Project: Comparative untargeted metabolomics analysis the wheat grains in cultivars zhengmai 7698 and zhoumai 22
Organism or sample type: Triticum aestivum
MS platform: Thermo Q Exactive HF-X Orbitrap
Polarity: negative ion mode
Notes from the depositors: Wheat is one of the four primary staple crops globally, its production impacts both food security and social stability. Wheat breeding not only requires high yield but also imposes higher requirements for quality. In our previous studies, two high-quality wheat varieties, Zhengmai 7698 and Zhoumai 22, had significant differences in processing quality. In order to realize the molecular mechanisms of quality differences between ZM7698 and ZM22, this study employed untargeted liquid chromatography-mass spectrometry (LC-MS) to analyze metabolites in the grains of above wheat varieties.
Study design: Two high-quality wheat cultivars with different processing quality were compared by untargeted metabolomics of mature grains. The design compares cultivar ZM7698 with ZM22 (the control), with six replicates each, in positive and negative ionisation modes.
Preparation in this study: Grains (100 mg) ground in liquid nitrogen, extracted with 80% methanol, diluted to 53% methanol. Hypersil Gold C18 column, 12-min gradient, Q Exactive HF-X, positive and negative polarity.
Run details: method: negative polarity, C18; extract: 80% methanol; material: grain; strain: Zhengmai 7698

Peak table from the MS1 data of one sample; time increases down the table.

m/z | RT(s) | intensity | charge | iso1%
289.0679 | 148 | 3.0e6 | 1 | 12
311.0498 | 148 | 1.1e6 | - | -
162.8383 | 149 | 4.5e6 | - | -
116.9274 | 149 | 3.2e6 | - | -
611.1453 | 155 | 2.7e6 | 1 | 26
252.9966 | 156 | 1.3e6 | - | -
172.9616 | 157 | 1.1e6 | - | -
244.9615 | 157 | 1.1e6 | - | -
160.8413 | 157 | 6.2e6 | - | -
182.9905 | 157 | 5.3e6 | - | -
162.8383 | 158 | 6.0e6 | 1 | 3
223.0280 | 166 | 1.2e6 | - | -
137.0234 | 167 | 3.4e6 | - | -
185.0061 | 167 | 1.9e6 | - | -
170.0452 | 167 | 1.6e6 | 1 | 8
260.0235 | 168 | 1.3e6 | - | -
206.9883 | 169 | 1.7e6 | - | -
180.0659 | 174 | 6.3e6 | - | -
248.0540 | 174 | 2.6e6 | 1 | 10
134.0462 | 180 | 3.7e6 | - | -
132.8668 | 181 | 3.4e6 | - | -
161.0447 | 184 | 4.3e6 | - | -
132.8668 | 185 | 3.7e6 | - | -
134.0462 | 187 | 4.1e6 | - | -
134.0462 | 188 | 4.2e6 | - | -
141.0184 | 189 | 1.6e6 | - | -
134.0462 | 190 | 4.4e6 | - | -
132.8668 | 190 | 3.6e6 | - | -
161.0447 | 192 | 4.9e6 | - | -
134.0462 | 192 | 4.5e6 | - | -
132.8668 | 193 | 3.6e6 | - | -
173.0448 | 196 | 4.0e6 | - | -
134.0462 | 196 | 4.9e6 | - | -
132.8669 | 198 | 3.6e6 | - | -
141.0184 | 198 | 1.6e6 | - | -
134.0462 | 199 | 5.4e6 | - | -
206.9723 | 199 | 2.2e6 | - | -
137.0234 | 200 | 3.3e6 | - | -
134.0462 | 203 | 6.2e6 | - | -
141.0184 | 206 | 1.6e6 | - | -
263.0441 | 206 | 1.1e6 | - | -
227.0671 | 207 | 1.3e6 | 1 | 11
134.0462 | 208 | 8.3e6 | - | -
210.0379 | 209 | 1.1e6 | - | -
141.0184 | 210 | 1.6e6 | - | -
161.0447 | 211 | 7.2e6 | - | -
130.0863 | 211 | 1.3e6 | - | -
142.0500 | 211 | 7.2e6 | - | -
312.0952 | 212 | 6.2e6 | 1 | 11
302.0663 | 212 | 4.1e6 | 1 | 12
141.0184 | 212 | 1.6e6 | - | -
266.0896 | 212 | 1.3e6 | - | -
142.0500 | 213 | 6.5e6 | - | -
161.0447 | 214 | 7.2e6 | - | -
143.0340 | 214 | 2.7e6 | - | -
132.8668 | 216 | 3.5e6 | - | -
143.0340 | 216 | 2.8e6 | - | -
295.1035 | 218 | 4.6e6 | - | -
137.0234 | 218 | 3.3e6 | - | -
141.0184 | 218 | 1.6e6 | 1 | 9
231.9315 | 219 | 1.2e6 | - | -
205.0350 | 225 | 3.3e6 | - | -
132.8668 | 226 | 3.8e6 | - | -
132.8668 | 230 | 3.8e6 | - | -
256.9551 | 231 | 1.1e6 | - | -
132.8668 | 234 | 3.7e6 | - | -
178.9771 | 239 | 3.0e6 | - | -
134.8643 | 241 | 4.4e6 | - | -
132.8668 | 241 | 4.1e6 | - | -
141.0184 | 241 | 1.6e6 | - | -
132.8668 | 243 | 4.1e6 | - | -
136.8620 | 244 | 1.3e6 | - | -
146.9377 | 244 | 1.6e6 | - | -
282.0845 | 249 | 4.5e6 | 1 | 12
267.0734 | 250 | 1.1e6 | 1 | 12
132.8668 | 250 | 4.2e6 | - | -
190.9279 | 251 | 4.6e6 | - | -
134.8644 | 253 | 4.5e6 | - | -
132.8668 | 253 | 4.1e6 | - | -
116.9274 | 253 | 3.2e6 | - | -
158.9777 | 253 | 2.6e6 | - | -
207.9308 | 253 | 2.3e6 | - | -
141.0184 | 254 | 1.5e6 | - | -
182.0452 | 257 | 7.2e6 | 1 | 9
138.0550 | 257 | 2.3e6 | - | -
132.8668 | 260 | 4.0e6 | - | -
134.8643 | 268 | 3.9e6 | - | -
141.0184 | 268 | 1.3e6 | - | -
114.9505 | 268 | 1.1e6 | - | -
198.9359 | 270 | 5.3e6 | - | -
146.9603 | 272 | 1.8e6 | - | -
164.9265 | 274 | 1.4e6 | - | -
235.9260 | 276 | 4.6e6 | - | -
141.0184 | 277 | 1.3e6 | - | -
411.0605 | 277 | 3.0e6 | 1 | 15
334.0770 | 278 | 1.6e6 | - | -
205.0349 | 280 | 1.7e6 | 1 | 8
207.0770 | 280 | 1.4e6 | 1 | 13
325.1074 | 281 | 1.5e6 | - | -
641.1937 | 282 | 3.2e6 | 1 | 29
